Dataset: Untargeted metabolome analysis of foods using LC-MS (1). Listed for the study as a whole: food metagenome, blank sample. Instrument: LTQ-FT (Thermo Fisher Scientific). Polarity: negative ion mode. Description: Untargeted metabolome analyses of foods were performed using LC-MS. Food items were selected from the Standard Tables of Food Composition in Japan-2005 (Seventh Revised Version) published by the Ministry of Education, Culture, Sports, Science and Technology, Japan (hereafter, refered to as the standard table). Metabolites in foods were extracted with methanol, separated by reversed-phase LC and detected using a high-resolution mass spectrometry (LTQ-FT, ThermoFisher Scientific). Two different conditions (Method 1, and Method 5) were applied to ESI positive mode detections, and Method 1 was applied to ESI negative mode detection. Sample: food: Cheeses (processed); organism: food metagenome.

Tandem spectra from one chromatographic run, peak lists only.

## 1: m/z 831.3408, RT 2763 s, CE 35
[813.277 1000; 751.424 750; 814.328 442; 752.382 415; 727.402 193; 657.429 134; 728.414 102; 769.376 88; 658.524 56; 795.414 42; 770.463 39; 622.403 25]

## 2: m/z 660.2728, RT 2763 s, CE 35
[642.231 1000; 580.371 239; 562.411 34; 468.432 30; 556.364 24; 486.347 24]

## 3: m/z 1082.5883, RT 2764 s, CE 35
[1038.687 1000]

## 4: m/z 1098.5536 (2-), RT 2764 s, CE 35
[983.481 1000; 1080.601 811; 1079.596 493; 967.755 440; 1270.561 401; 920.342 306; 869.110 277; 968.939 221; 1936.248 214; 511.283 209; 1023.331 202; 1054.776 167; 1466.575 156; 1173.559 141; 608.436 137; 592.177 132; 721.656 124; 1162.529 123; 839.793 114; 940.624 112; 1570.616 108; 965.176 107; 1937.124 97; 1017.648 97; 1372.761 91; 1041.083 84; 1981.469 79; 1552.713 72; 1839.311 71; 1874.969 70; 921.745 68; 1918.847 67; 1031.975 63; 1083.642 63; 532.335 59; 908.544 59]

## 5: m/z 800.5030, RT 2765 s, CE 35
[669.451 1000; 550.527 633; 625.565 280; 459.353 252; 476.435 178; 340.280 109; 415.380 71; 375.417 42; 419.446 41; 651.524 35; 458.501 29; 573.342 25; 570.455 24; 436.269 24; 437.447 23; 477.446 21; 296.289 21; 663.551 21]

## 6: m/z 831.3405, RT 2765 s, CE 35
[813.310 1000; 751.393 754; 814.363 436; 752.433 379; 727.398 195; 657.523 115; 728.469 85; 769.374 73; 658.447 47; 795.410 36; 770.408 31; 623.362 23; 733.347 21]

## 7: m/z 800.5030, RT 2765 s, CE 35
[669.442 1000; 550.387 663; 670.520 304; 625.531 291; 459.415 264; 551.483 177; 476.402 125; 340.271 99; 626.543 89; 460.372 65; 415.401 60; 477.450 58; 419.389 49; 651.492 47; 570.367 41; 375.443 40; 458.531 33; 437.374 30; 760.953 27; 573.488 27; 663.639 25; 266.331 22]

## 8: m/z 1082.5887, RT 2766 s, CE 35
[1038.604 1000; 953.503 34; 952.494 28]

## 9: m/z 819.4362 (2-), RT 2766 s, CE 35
[613.079 1000; 771.497 832; 849.509 648; 802.257 497; 850.425 323; 772.496 254; 810.785 242; 789.459 228; 614.144 193; 716.203 169; 799.214 164; 643.411 160; 626.470 151; 734.693 147; 604.595 140; 803.036 119; 339.263 116; 737.244 100; 1226.688 96; 773.590 93; 691.568 90; 622.143 89; 752.538 87; 995.612 84; 436.280 80; 546.298 77; 790.473 76; 1092.608 70; 644.447 66; 977.624 65; 798.438 62; 776.438 61; 735.513 60; 1227.824 58; 851.522 56; 753.409 55]

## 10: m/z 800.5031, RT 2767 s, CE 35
[669.427 1000; 550.470 686; 670.540 361; 459.292 288; 625.524 247; 551.558 229; 476.381 158; 340.327 111; 626.479 107; 460.354 96; 477.480 79; 415.461 53; 419.427 48; 651.542 33; 375.436 30; 296.301 30; 437.360 29; 573.515 29; 341.411 23; 652.406 22]

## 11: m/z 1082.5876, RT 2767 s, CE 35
[1038.630 1000; 952.664 115; 953.515 56; 752.548 40; 837.651 24; 465.113 23; 1063.917 22; 1073.285 21]

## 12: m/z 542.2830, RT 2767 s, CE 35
[498.438 1000; 512.317 530; 468.353 208; 480.438 178; 524.280 132; 369.333 34]
